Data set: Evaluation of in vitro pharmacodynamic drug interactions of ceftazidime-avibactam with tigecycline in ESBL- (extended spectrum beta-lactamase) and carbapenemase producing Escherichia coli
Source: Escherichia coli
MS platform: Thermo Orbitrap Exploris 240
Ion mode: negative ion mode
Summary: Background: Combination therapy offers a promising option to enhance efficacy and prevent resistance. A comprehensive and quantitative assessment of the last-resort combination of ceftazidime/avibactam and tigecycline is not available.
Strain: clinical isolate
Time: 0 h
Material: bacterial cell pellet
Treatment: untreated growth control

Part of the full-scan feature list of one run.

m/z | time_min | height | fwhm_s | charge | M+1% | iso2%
714.467 | 0.96 | 8.1e4 | 7 | - | - | -
199.109 | 0.96 | 7.7e4 | 12 | - | - | -
376.165 | 0.97 | 2.7e5 | 12 | - | - | -
403.184 | 0.97 | 1.1e5 | 8 | - | - | -
249.136 | 0.98 | 2.9e5 | 7 | - | - | -
61.988 | 0.99 | 1.7e6 | 13 | - | - | -
125.036 | 0.99 | 5.5e5 | 4 | - | - | -
340.188 | 0.99 | 3.5e5 | 9 | 1 | 24 | -
106.041 | 0.99 | 2.9e5 | 3 | - | - | -
230.983 | 1.02 | 8.3e4 | 14 | - | - | -
134.895 | 1.09 | 9.4e5 | 4 | - | - | -
135.895 | 1.09 | 1.2e5 | 16 | - | - | -
134.895 | 1.12 | 1.1e6 | 9 | - | - | -
136.892 | 1.12 | 3.6e5 | 16 | - | - | -
352.214 | 1.13 | 2.8e5 | 32 | - | - | -
61.988 | 1.14 | 1.8e6 | 4 | - | - | -
249.113 | 1.15 | 2.3e5 | 4 | 1 | 15 | -
171.832 | 1.15 | 8.9e4 | 5 | - | - | -
338.198 | 1.16 | 8.4e4 | 10 | - | - | -
313.079 | 1.16 | 7.6e4 | 24 | - | - | -
169.834 | 1.20 | 3.0e5 | 9 | - | - | -
235.122 | 1.20 | 1.3e5 | 38 | - | - | -
167.837 | 1.21 | 3.8e5 | 9 | - | - | -
111.020 | 1.22 | 1.7e6 | 2 | - | - | -
194.906 | 1.22 | 2.7e5 | 7 | - | - | -
156.991 | 1.22 | 2.1e5 | 29 | - | - | -
171.832 | 1.22 | 1.1e5 | 6 | - | - | -
160.936 | 1.23 | 1.2e5 | 7 | - | - | -
61.021 | 1.24 | 7.9e4 | 13 | - | - | -
79.615 | 1.25 | 1.1e5 | 3 | - | - | -
172.958 | 1.26 | 9.4e5 | 8 | - | - | -
154.948 | 1.26 | 2.5e5 | 9 | - | - | -
239.126 | 1.26 | 1.2e5 | 3 | - | - | -
146.966 | 1.26 | 8.4e4 | 6 | - | - | -
76.500 | 1.27 | 4.5e5 | 6 | - | - | -
196.995 | 1.27 | 3.9e5 | 12 | - | - | -
328.169 | 1.27 | 2.3e5 | 13 | 1 | 20 | -
253.112 | 1.27 | 2.1e5 | 4 | - | - | -
145.052 | 1.27 | 1.8e5 | 2 | - | - | -
166.984 | 1.27 | 1.3e5 | 8 | - | - | -
704.487 | 1.27 | 1.2e5 | 10 | - | - | -
732.518 | 1.27 | 1.1e5 | 6 | - | - | -
314.928 | 1.27 | 9.6e4 | 11 | - | - | -
688.531 | 1.27 | 7.9e4 | 11 | - | - | -
76.970 | 1.27 | 7.6e4 | 11 | - | - | -
165.041 | 1.27 | 7.2e4 | 20 | - | - | -
232.925 | 1.28 | 9.1e5 | 9 | - | - | -
94.981 | 1.28 | 4.7e5 | 19 | - | - | -
292.892 | 1.28 | 4.3e5 | 8 | - | - | -
310.902 | 1.28 | 4.1e5 | 8 | 1 | 20 | -
309.175 | 1.28 | 2.2e5 | 8 | - | - | -
334.939 | 1.28 | 1.5e5 | 9 | - | - | -
257.961 | 1.28 | 9.7e4 | 14 | - | - | -
758.533 | 1.28 | 8.4e4 | 13 | 1 | 50 | -
316.982 | 1.28 | 7.5e4 | 9 | - | - | -
826.527 | 1.28 | 7.2e4 | 8 | - | - | -
119.017 | 1.29 | 7.0e5 | 21 | - | - | -
179.038 | 1.29 | 4.5e5 | 19 | - | - | -
100.934 | 1.29 | 3.0e5 | 16 | - | - | -
130.944 | 1.29 | 2.2e5 | 11 | - | - | -
293.180 | 1.29 | 2.1e5 | 6 | - | - | -
156.002 | 1.29 | 1.4e5 | 14 | - | - | -
292.946 | 1.29 | 1.4e5 | 10 | - | - | -
253.121 | 1.29 | 1.2e5 | 8 | - | - | -
337.206 | 1.29 | 1.1e5 | 20 | - | - | -
353.217 | 1.29 | 1.1e5 | 26 | - | - | -
234.922 | 1.29 | 8.9e4 | 9 | - | - | -
173.958 | 1.29 | 8.7e4 | 9 | - | - | -
173.004 | 1.29 | 8.1e4 | 12 | - | - | -
690.507 | 1.31 | 5.2e5 | 5 | - | - | -
133.052 | 1.31 | 3.1e5 | 4 | - | - | -
233.924 | 1.31 | 1.7e5 | 10 | - | - | -
770.494 | 1.31 | 1.5e5 | 11 | - | - | -
208.935 | 1.31 | 1.4e5 | 11 | - | - | -
323.190 | 1.31 | 7.7e4 | 11 | - | - | -
741.526 | 1.31 | 7.3e4 | 16 | - | - | -
265.148 | 1.32 | 9.4e5 | 21 | - | - | -
256.961 | 1.32 | 5.7e5 | 11 | - | - | -
185.155 | 1.32 | 3.0e5 | 22 | - | - | -
228.089 | 1.32 | 1.4e5 | 8 | - | - | -
249.090 | 1.32 | 1.3e5 | 7 | - | - | -
232.979 | 1.32 | 7.9e4 | 9 | - | - | -
189.078 | 1.33 | 2.2e5 | 17 | - | - | -
216.089 | 1.33 | 2.1e5 | 7 | - | - | -
291.111 | 1.33 | 1.2e5 | 7 | - | - | -
230.105 | 1.33 | 1.1e5 | 7 | - | - | -
276.100 | 1.33 | 1.1e5 | 5 | - | - | -
181.052 | 1.33 | 9.3e4 | 5 | - | - | -
195.068 | 1.33 | 8.6e4 | 7 | - | - | -
351.221 | 1.34 | 2.3e5 | 15 | - | - | -
221.031 | 1.34 | 1.1e5 | 13 | - | - | -
249.150 | 1.34 | 1.1e5 | 10 | - | - | -
193.023 | 1.34 | 9.9e4 | 16 | - | - | -
330.166 | 1.34 | 8.5e4 | 11 | - | - | -
293.891 | 1.34 | 7.9e4 | 9 | - | - | -
145.052 | 1.35 | 7.6e5 | 3 | - | - | -
133.052 | 1.35 | 5.8e5 | 2 | - | - | -
131.036 | 1.35 | 3.5e5 | 5 | - | - | -
166.055 | 1.35 | 3.1e5 | 19 | - | - | -
353.201 | 1.35 | 1.8e5 | 21 | - | - | -
379.253 | 1.35 | 1.3e5 | 18 | - | - | -
112.017 | 1.35 | 1.1e5 | 7 | - | - | -
707.475 | 1.35 | 8.4e4 | 6 | 2 | 56 | -
441.253 | 1.35 | 8.2e4 | 11 | - | - | -
61.982 | 1.35 | 7.7e4 | 19 | - | - | -
284.969 | 1.35 | 7.6e4 | 10 | - | - | -
136.991 | 1.36 | 1.4e5 | 16 | - | - | -
266.151 | 1.36 | 1.2e5 | 20 | - | - | -
113.024 | 1.36 | 9.9e4 | 17 | - | - | -
194.974 | 1.36 | 8.2e4 | 6 | - | - | -
88.004 | 1.36 | 8.2e4 | 6 | - | - | -
764.516 | 1.36 | 8.1e4 | 8 | - | - | -
313.165 | 1.37 | 3.4e5 | 9 | - | - | -
98.025 | 1.37 | 2.0e5 | 4 | - | - | -
245.029 | 1.37 | 1.4e5 | 11 | - | - | -
225.111 | 1.37 | 1.3e5 | 4 | - | - | -
674.477 | 1.37 | 1.3e5 | 4 | 1 | 63 | -
349.170 | 1.37 | 1.2e5 | 3 | - | - | -
715.003 | 1.38 | 1.7e5 | 19 | - | - | -
239.096 | 1.38 | 1.3e5 | 4 | - | - | -
218.105 | 1.38 | 8.2e4 | 9 | - | - | -
86.000 | 1.39 | 2.0e5 | 24 | - | - | -
75.009 | 1.39 | 1.3e5 | 22 | - | - | -
341.196 | 1.39 | 1.2e5 | 12 | - | - | -
122.036 | 1.40 | 4.4e5 | 3 | - | - | -
90.010 | 1.40 | 3.4e5 | 5 | - | - | -
136.052 | 1.40 | 3.3e5 | 5 | - | - | -
108.020 | 1.40 | 3.2e5 | 4 | - | - | -
107.025 | 1.40 | 2.8e5 | 5 | - | - | -
150.067 | 1.40 | 2.2e5 | 6 | - | - | -
205.160 | 1.40 | 1.9e5 | 26 | - | - | -
117.020 | 1.40 | 1.6e5 | 3 | - | - | -
299.259 | 1.40 | 1.2e5 | 15 | - | - | -
315.254 | 1.40 | 9.2e4 | 6 | - | - | -
295.228 | 1.40 | 7.9e4 | 11 | - | - | -
263.129 | 1.41 | 1.8e5 | 5 | - | - | -
293.163 | 1.41 | 1.6e5 | 6 | - | - | -
674.971 | 1.41 | 1.2e5 | 11 | - | - | -
645.933 | 1.41 | 1.1e5 | 7 | - | - | -
169.124 | 1.41 | 1.1e5 | 6 | - | - | -
305.216 | 1.41 | 1.1e5 | 13 | - | - | -
297.153 | 1.42 | 2.0e6 | 9 | - | - | -
131.037 | 1.42 | 1.2e6 | 5 | 1 | 9 | -
130.041 | 1.42 | 1.1e6 | 5 | - | - | -
121.052 | 1.42 | 7.7e5 | 6 | - | - | -
147.068 | 1.42 | 7.6e5 | 6 | - | - | -
134.036 | 1.42 | 4.2e5 | 6 | - | - | -
105.046 | 1.42 | 3.9e5 | 6 | - | - | -
138.067 | 1.42 | 3.5e5 | 4 | - | - | -
123.057 | 1.42 | 3.0e5 | 5 | - | - | -
161.083 | 1.42 | 2.9e5 | 12 | - | - | -
297.244 | 1.42 | 2.7e5 | 12 | - | - | -
144.057 | 1.42 | 2.7e5 | 7 | - | - | -
467.141 | 1.42 | 2.5e5 | 6 | - | - | -
106.056 | 1.42 | 2.3e5 | 6 | - | - | -
134.073 | 1.42 | 2.2e5 | 7 | - | - | -
134.060 | 1.42 | 1.8e5 | 6 | - | - | -
214.074 | 1.42 | 1.8e5 | 19 | - | - | -
81.046 | 1.42 | 1.6e5 | 12 | - | - | -
108.057 | 1.42 | 1.6e5 | 11 | - | - | -
89.015 | 1.42 | 1.5e5 | 6 | - | - | -
121.041 | 1.42 | 1.3e5 | 11 | - | - | -
165.078 | 1.42 | 1.1e5 | 14 | - | - | -
142.041 | 1.42 | 1.0e5 | 6 | - | - | -
323.169 | 1.42 | 9.2e4 | 13 | - | - | -
248.973 | 1.42 | 8.3e4 | 6 | - | - | -
177.078 | 1.43 | 2.7e5 | 10 | - | - | -
238.085 | 1.43 | 1.3e5 | 11 | - | - | -
162.983 | 1.43 | 1.3e5 | 9 | - | - | -
112.017 | 1.43 | 1.1e5 | 11 | - | - | -
191.094 | 1.43 | 1.0e5 | 10 | - | - | -
299.149 | 1.43 | 9.1e4 | 9 | - | - | -
201.113 | 1.43 | 9.0e4 | 6 | - | - | -
427.186 | 1.43 | 8.7e4 | 4 | - | - | -
337.185 | 1.43 | 7.2e4 | 13 | - | - | -
163.063 | 1.44 | 9.1e5 | 11 | - | - | -
135.068 | 1.44 | 1.4e5 | 6 | - | - | -
307.156 | 1.44 | 9.7e4 | 4 | - | - | -
111.004 | 1.44 | 9.1e4 | 17 | - | - | -
221.155 | 1.45 | 2.0e6 | 7 | 1 | 16 | -
107.045 | 1.45 | 1.9e6 | 6 | - | - | -
109.041 | 1.45 | 1.2e6 | 6 | - | - | -
329.153 | 1.45 | 6.6e5 | 6 | 1 | 21 | 32
587.359 | 1.45 | 5.6e5 | 5 | 1 | 36 | -
700.988 | 1.45 | 4.3e5 | 20 | - | - | -
220.147 | 1.45 | 4.3e5 | 6 | - | - | -
148.052 | 1.45 | 3.7e5 | 7 | - | - | -
298.157 | 1.45 | 3.2e5 | 9 | - | - | -
673.964 | 1.45 | 3.0e5 | 20 | - | - | -
356.172 | 1.45 | 2.6e5 | 7 | - | - | -
96.057 | 1.45 | 2.5e5 | 7 | - | - | -
117.929 | 1.45 | 2.2e5 | 21 | - | - | -
106.026 | 1.45 | 1.7e5 | 7 | - | - | -
375.180 | 1.45 | 1.3e5 | 8 | - | - | -
397.227 | 1.45 | 1.3e5 | 18 | - | - | -
298.130 | 1.45 | 1.2e5 | 19 | - | - | -
297.171 | 1.45 | 1.1e5 | 6 | - | - | -
405.204 | 1.45 | 9.3e4 | 4 | - | - | -
389.165 | 1.45 | 8.9e4 | 6 | - | - | -
313.176 | 1.45 | 8.9e4 | 13 | - | - | -
197.155 | 1.45 | 8.5e4 | 5 | - | - | -
73.295 | 1.45 | 7.8e4 | 4 | - | - | -
267.072 | 1.45 | 7.2e4 | 8 | - | - | -
116.929 | 1.46 | 1.8e6 | 21 | - | - | -
687.980 | 1.46 | 4.3e5 | 19 | - | - | -
271.228 | 1.46 | 3.7e5 | 8 | - | - | -
699.478 | 1.46 | 2.3e5 | 20 | - | - | -
191.108 | 1.46 | 1.6e5 | 4 | - | - | -
431.211 | 1.46 | 1.4e5 | 6 | - | - | -
691.497 | 1.46 | 8.9e4 | 6 | - | - | -
269.212 | 1.47 | 7.3e5 | 7 | 1 | 18 | -
229.181 | 1.47 | 1.5e5 | 7 | - | - | -
646.437 | 1.47 | 1.1e5 | 5 | - | - | -
369.302 | 1.47 | 7.8e4 | 10 | - | - | -
79.944 | 1.48 | 4.8e5 | 4 | - | - | -
686.972 | 1.48 | 4.6e5 | 19 | - | - | -
241.181 | 1.48 | 3.2e5 | 7 | - | - | -
83.058 | 1.48 | 3.1e5 | 6 | - | - | -
291.200 | 1.48 | 1.6e5 | 11 | - | - | -
245.140 | 1.48 | 8.6e4 | 9 | - | - | -
680.972 | 1.48 | 7.4e4 | 5 | - | - | -
311.187 | 1.49 | 9.1e5 | 9 | 1 | 18 | -
212.094 | 1.49 | 4.5e5 | 10 | - | - | -
239.105 | 1.49 | 3.6e5 | 6 | - | - | -
196.063 | 1.49 | 3.2e5 | 4 | - | - | -
266.116 | 1.49 | 3.2e5 | 6 | - | - | -
185.083 | 1.49 | 3.2e5 | 6 | - | - | -
227.105 | 1.49 | 3.1e5 | 16 | - | - | -
278.116 | 1.49 | 2.5e5 | 4 | - | - | -
243.100 | 1.49 | 2.1e5 | 6 | - | - | -
254.116 | 1.49 | 2.1e5 | 4 | - | - | -
155.108 | 1.49 | 2.0e5 | 5 | - | - | -
251.105 | 1.49 | 2.0e5 | 6 | - | - | -
253.121 | 1.49 | 1.7e5 | 5 | - | - | -
222.079 | 1.49 | 1.4e5 | 4 | - | - | -
280.132 | 1.49 | 1.4e5 | 6 | - | - | -
214.110 | 1.49 | 1.3e5 | 9 | - | - | -
270.111 | 1.49 | 1.1e5 | 6 | - | - | -
158.073 | 1.49 | 1.0e5 | 17 | - | - | -
295.138 | 1.49 | 7.7e4 | 7 | - | - | -
101.061 | 1.50 | 1.9e6 | 25 | 1 | 4 | -
249.113 | 1.50 | 8.4e5 | 6 | 1 | 25 | -
243.197 | 1.50 | 4.8e5 | 7 | - | - | -
690.507 | 1.50 | 4.6e5 | 7 | - | - | -
131.036 | 1.50 | 3.9e5 | 3 | - | - | -
701.995 | 1.50 | 2.4e5 | 11 | - | - | -
190.074 | 1.50 | 2.2e5 | 6 | - | - | -
277.184 | 1.50 | 1.3e5 | 12 | - | - | -
171.068 | 1.51 | 1.2e6 | 4 | 1 | 10 | -
172.063 | 1.51 | 1.1e6 | 4 | - | - | -
213.090 | 1.51 | 1.1e6 | 4 | 1 | 13 | -
157.052 | 1.51 | 1.0e6 | 6 | - | - | -
225.090 | 1.51 | 8.3e5 | 4 | - | - | -
198.079 | 1.51 | 6.4e5 | 11 | - | - | -
252.100 | 1.51 | 5.5e5 | 5 | - | - | -
184.063 | 1.51 | 5.4e5 | 3 | - | - | -
237.090 | 1.51 | 4.8e5 | 5 | - | - | -
210.079 | 1.51 | 4.3e5 | 5 | - | - | -
211.074 | 1.51 | 4.1e5 | 4 | - | - | -
182.047 | 1.51 | 4.0e5 | 4 | - | - | -
173.083 | 1.51 | 3.6e5 | 7 | - | - | -
158.047 | 1.51 | 3.6e5 | 4 | - | - | -
173.047 | 1.51 | 3.4e5 | 4 | - | - | -
223.074 | 1.51 | 3.2e5 | 4 | - | - | -
175.063 | 1.51 | 3.2e5 | 11 | - | - | -
170.047 | 1.51 | 3.2e5 | 4 | - | - | -
155.037 | 1.51 | 3.0e5 | 6 | - | - | -
174.079 | 1.51 | 2.6e5 | 6 | - | - | -
264.101 | 1.51 | 2.6e5 | 6 | - | - | -
169.052 | 1.51 | 2.6e5 | 6 | - | - | -
199.074 | 1.51 | 2.4e5 | 6 | - | - | -
187.063 | 1.51 | 2.4e5 | 6 | - | - | -
188.058 | 1.51 | 2.3e5 | 4 | - | - | -
305.127 | 1.51 | 2.2e5 | 5 | - | - | -
200.058 | 1.51 | 2.1e5 | 6 | - | - | -
201.090 | 1.51 | 2.1e5 | 16 | - | - | -
279.111 | 1.51 | 2.1e5 | 4 | - | - | -
161.047 | 1.51 | 2.0e5 | 6 | - | - | -
202.074 | 1.51 | 2.0e5 | 17 | - | - | -
291.111 | 1.51 | 1.9e5 | 4 | - | - | -
156.057 | 1.51 | 1.9e5 | 11 | - | - | -
204.089 | 1.51 | 1.8e5 | 5 | - | - | -
162.068 | 1.51 | 1.8e5 | 17 | - | - | -
224.094 | 1.51 | 1.8e5 | 6 | - | - | -
293.127 | 1.51 | 1.7e5 | 6 | - | - | -
160.052 | 1.51 | 1.6e5 | 14 | - | - | -
197.058 | 1.51 | 1.6e5 | 6 | - | - | -
87.009 | 1.51 | 1.5e5 | 19 | - | - | -
228.089 | 1.51 | 1.5e5 | 8 | - | - | -
72.993 | 1.51 | 1.4e5 | 16 | - | - | -
255.100 | 1.51 | 1.4e5 | 12 | - | - | -
226.085 | 1.51 | 1.4e5 | 4 | - | - | -
201.078 | 1.51 | 1.3e5 | 7 | - | - | -
250.085 | 1.51 | 1.3e5 | 6 | - | - | -
257.116 | 1.51 | 1.3e5 | 3 | - | - | -
174.042 | 1.51 | 1.2e5 | 4 | - | - | -
215.105 | 1.51 | 1.1e5 | 9 | - | - | -
195.068 | 1.51 | 1.0e5 | 9 | - | - | -
708.486 | 1.51 | 1.0e5 | 9 | - | - | -
176.094 | 1.51 | 9.6e4 | 16 | - | - | -
282.111 | 1.51 | 9.4e4 | 8 | - | - | -
186.079 | 1.52 | 1.1e6 | 4 | - | - | -
159.068 | 1.52 | 7.5e5 | 6 | - | - | -
183.068 | 1.52 | 3.2e5 | 4 | - | - | -
188.094 | 1.52 | 2.9e5 | 4 | - | - | -
205.073 | 1.52 | 2.7e5 | 6 | - | - | -
149.047 | 1.52 | 2.3e5 | 4 | - | - | -
117.021 | 1.52 | 2.2e5 | 2 | - | - | -
240.100 | 1.52 | 1.9e5 | 18 | - | - | -
160.063 | 1.52 | 1.8e5 | 12 | - | - | -
164.047 | 1.52 | 1.6e5 | 4 | - | - | -
187.074 | 1.52 | 1.6e5 | 13 | - | - | -
713.996 | 1.52 | 1.5e5 | 18 | - | - | -
137.036 | 1.52 | 1.4e5 | 4 | - | - | -
715.455 | 1.52 | 1.3e5 | 7 | - | - | -
189.090 | 1.52 | 1.0e5 | 9 | - | - | -
341.270 | 1.52 | 8.7e4 | 12 | - | - | -
307.159 | 1.52 | 8.4e4 | 6 | - | - | -
84.009 | 1.52 | 8.3e4 | 10 | - | - | -
191.058 | 1.52 | 8.2e4 | 16 | - | - | -
111.036 | 1.52 | 7.5e4 | 6 | - | - | -
92.026 | 1.53 | 1.2e6 | 4 | - | - | -
133.052 | 1.53 | 1.1e6 | 4 | - | - | -
91.030 | 1.53 | 1.0e6 | 4 | - | - | -
130.041 | 1.53 | 8.1e5 | 7 | - | - | -
118.041 | 1.53 | 7.8e5 | 4 | - | - | -
120.057 | 1.53 | 7.5e5 | 6 | - | - | -
124.052 | 1.53 | 7.1e5 | 12 | - | - | -
82.041 | 1.53 | 4.4e5 | 6 | - | - | -
743.487 | 1.53 | 4.1e5 | 6 | 1 | 58 | -
116.026 | 1.53 | 3.9e5 | 3 | - | - | -
185.119 | 1.53 | 3.9e5 | 7 | - | - | -
104.026 | 1.53 | 3.5e5 | 4 | - | - | -
82.030 | 1.53 | 3.2e5 | 4 | - | - | -
107.038 | 1.53 | 2.9e5 | 7 | - | - | -
97.041 | 1.53 | 2.8e5 | 6 | - | - | -
215.165 | 1.53 | 2.8e5 | 6 | - | - | -
83.170 | 1.53 | 2.3e5 | 3 | - | - | -
95.025 | 1.53 | 2.0e5 | 7 | - | - | -
141.092 | 1.53 | 1.9e5 | 6 | - | - | -
82.946 | 1.53 | 1.6e5 | 3 | - | - | -
355.196 | 1.53 | 1.2e5 | 4 | - | - | -
688.984 | 1.53 | 1.1e5 | 5 | - | - | -
313.239 | 1.53 | 1.1e5 | 7 | - | - | -
146.073 | 1.53 | 1.1e5 | 4 | - | - | -
121.029 | 1.53 | 1.0e5 | 6 | - | - | -
63.993 | 1.53 | 1.0e5 | 19 | - | - | -
769.502 | 1.53 | 9.0e4 | 4 | - | - | -
86.025 | 1.53 | 7.7e4 | 11 | - | - | -
660.955 | 1.53 | 7.1e4 | 12 | - | - | -
66.010 | 1.54 | 1.8e6 | 3 | - | - | -
90.010 | 1.54 | 1.5e6 | 3 | - | - | -
79.944 | 1.54 | 1.3e6 | 4 | - | - | -
108.020 | 1.54 | 8.2e5 | 3 | - | - | -
83.058 | 1.54 | 8.1e5 | 4 | - | - | -
67.030 | 1.54 | 7.5e5 | 6 | - | - | -
68.014 | 1.54 | 7.1e5 | 4 | - | - | -
65.999 | 1.54 | 6.9e5 | 6 | - | - | -
761.497 | 1.54 | 6.6e5 | 4 | 1 | 52 | -
845.658 | 1.54 | 6.6e5 | 6 | 1 | 60 | -
761.533 | 1.54 | 6.4e5 | 6 | 1 | 44 | -
236.097 | 1.54 | 6.1e5 | 5 | - | - | -
239.129 | 1.54 | 5.7e5 | 12 | 1 | 18 | -
771.518 | 1.54 | 5.2e5 | 6 | 1 | 41 | -
82.835 | 1.54 | 4.6e5 | 4 | - | - | -
776.553 | 1.54 | 4.4e5 | 4 | - | - | -
79.030 | 1.54 | 4.0e5 | 6 | - | - | -
731.486 | 1.54 | 3.9e5 | 7 | 1 | 45 | -
663.424 | 1.54 | 3.7e5 | 4 | 1 | 40 | -
705.471 | 1.54 | 3.5e5 | 3 | 1 | 26 | -
80.055 | 1.54 | 3.4e5 | 3 | - | - | -
93.010 | 1.54 | 2.7e5 | 5 | - | - | -
85.949 | 1.54 | 2.5e5 | 3 | - | - | -
279.160 | 1.54 | 2.4e5 | 4 | - | - | -
89.015 | 1.54 | 2.3e5 | 2 | - | - | -
295.155 | 1.54 | 2.3e5 | 3 | - | - | -
120.020 | 1.54 | 2.1e5 | 4 | - | - | -
277.145 | 1.54 | 2.0e5 | 4 | - | - | -
195.139 | 1.54 | 2.0e5 | 3 | - | - | -
249.153 | 1.54 | 1.7e5 | 4 | - | - | -
94.005 | 1.54 | 1.4e5 | 4 | - | - | -
79.720 | 1.54 | 9.9e4 | 3 | - | - | -
699.496 | 1.54 | 9.5e4 | 4 | - | - | -
179.874 | 1.54 | 7.9e4 | 3 | - | - | -
665.440 | 1.56 | 1.3e6 | 6 | 1 | 33 | -
255.124 | 1.56 | 8.9e5 | 6 | 1 | 18 | -
789.528 | 1.56 | 8.6e5 | 4 | 1 | 41 | 18
759.517 | 1.56 | 5.6e5 | 7 | 1 | 41 | -
645.450 | 1.56 | 2.9e5 | 4 | - | - | -
671.466 | 1.56 | 2.4e5 | 3 | - | - | -
707.487 | 1.56 | 2.1e5 | 4 | - | - | -
689.440 | 1.56 | 1.6e5 | 4 | - | - | -
61.021 | 1.56 | 1.1e5 | 7 | - | - | -
285.207 | 1.56 | 1.0e5 | 6 | - | - | -
142.041 | 1.56 | 7.6e4 | 4 | - | - | -
209.155 | 1.57 | 1.6e6 | 4 | 1 | 18 | -
763.513 | 1.57 | 1.2e6 | 4 | 1 | 39 | 12
99.020 | 1.57 | 9.3e5 | 6 | - | - | -
735.481 | 1.57 | 8.2e5 | 4 | 1 | 44 | -
201.000 | 1.57 | 6.9e5 | 2 | - | - | -
